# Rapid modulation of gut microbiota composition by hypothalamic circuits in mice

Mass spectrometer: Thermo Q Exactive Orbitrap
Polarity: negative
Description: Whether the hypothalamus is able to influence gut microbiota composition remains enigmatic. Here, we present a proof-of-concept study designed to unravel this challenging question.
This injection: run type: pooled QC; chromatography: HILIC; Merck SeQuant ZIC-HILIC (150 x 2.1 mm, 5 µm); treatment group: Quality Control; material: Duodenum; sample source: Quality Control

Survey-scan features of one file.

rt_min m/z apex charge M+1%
27.24 213.884 1.7e5 - -
27.24 214.954 4.9e4 - -
27.24 171.987 3.9e4 - -
27.29 142.983 7.3e4 - -
27.29 194.989 2.9e4 - -
27.29 262.937 2.6e4 - -
27.34 194.104 5.1e4 - -
27.34 349.858 4.6e4 - -
27.34 486.875 2.4e4 - -
27.40 145.863 5.4e4 - -
27.40 194.906 4.1e4 - -
27.45 155.875 4.5e4 - -
27.50 201.907 3.3e4 - -
27.50 184.903 2.6e4 - -
27.56 172.959 1.6e5 - -
27.56 374.880 1.0e5 - -
27.56 91.019 8.7e4 - -
27.56 146.961 8.2e4 - -
27.56 117.930 5.4e4 - -
27.56 127.941 4.3e4 - -
27.56 186.893 4.2e4 - -
27.56 148.981 3.9e4 - -
27.56 114.021 3.3e4 - -
27.56 144.068 3.0e4 - -
27.56 294.896 2.7e4 - -
27.61 91.022 5.2e4 - -
27.61 322.839 5.0e4 - -
27.61 190.855 3.1e4 - -
27.61 247.988 3.0e4 - -
27.67 158.083 3.7e4 - -
27.67 155.047 3.4e4 - -
27.67 172.027 2.9e4 - -
27.72 317.830 1.4e5 - -
27.72 181.948 9.4e4 - -
27.72 160.916 4.1e4 - -
27.72 272.912 4.0e4 - -
27.72 113.026 3.8e4 - -
27.72 182.925 3.6e4 - -
27.77 188.862 3.8e5 - -
27.77 91.028 3.3e5 - -
27.77 90.982 3.2e5 - -
27.77 182.983 3.2e5 - -
27.77 172.869 1.7e5 - -
27.77 347.861 6.8e4 - -
27.77 292.896 6.3e4 - -
27.77 299.919 4.2e4 - -
27.77 138.861 4.1e4 - -
27.77 154.997 3.4e4 - -
27.77 319.827 2.9e4 - -
27.77 243.010 2.9e4 - -
27.83 203.937 7.5e4 - -
27.83 183.005 6.8e4 - -
27.83 192.856 5.0e4 - -
27.83 432.839 2.9e4 - -
27.88 264.880 9.4e4 - -
27.88 91.991 6.9e4 - -
27.88 320.842 6.5e4 - -
27.88 163.930 4.1e4 - -
27.88 191.020 3.9e4 - -
27.88 191.929 3.8e4 - -
27.88 164.048 3.4e4 - -
27.93 183.005 8.4e4 - -
27.93 295.820 3.5e4 - -
27.93 365.832 3.4e4 - -
27.93 127.871 3.0e4 - -
27.99 210.932 1.5e5 - -
27.99 187.942 7.3e4 - -
27.99 417.873 7.1e4 - -
27.99 125.874 5.5e4 - -
27.99 61.975 2.4e4 - -
28.04 141.869 5.0e5 - -
28.04 289.902 2.1e5 - -
28.04 186.865 1.8e5 - -
28.04 265.851 1.0e5 - -
28.04 157.884 9.0e4 - -
28.04 195.906 8.5e4 - -
28.04 145.951 7.7e4 - -
28.04 153.901 4.9e4 - -
28.04 282.841 4.7e4 - -
28.04 316.910 4.6e4 - -
28.04 147.971 4.4e4 - -
28.04 196.921 3.9e4 - -
28.04 376.877 3.4e4 - -
28.04 335.891 2.9e4 - -
28.04 120.901 2.8e4 - -
28.04 140.982 2.7e4 - -
28.09 182.983 3.5e5 - -
28.09 157.977 2.0e5 - -
28.09 240.911 1.5e5 - -
28.09 332.895 1.2e5 - -
28.09 220.874 1.1e5 - -
28.09 187.871 9.8e4 - -
28.09 125.001 3.9e4 - -
28.09 338.813 3.3e4 - -
28.09 190.856 3.2e4 - -
28.09 142.997 3.1e4 - -
28.15 315.833 1.7e5 - -
28.15 163.874 1.3e5 - -
28.15 126.882 1.2e5 - -
28.15 182.898 9.1e4 - -
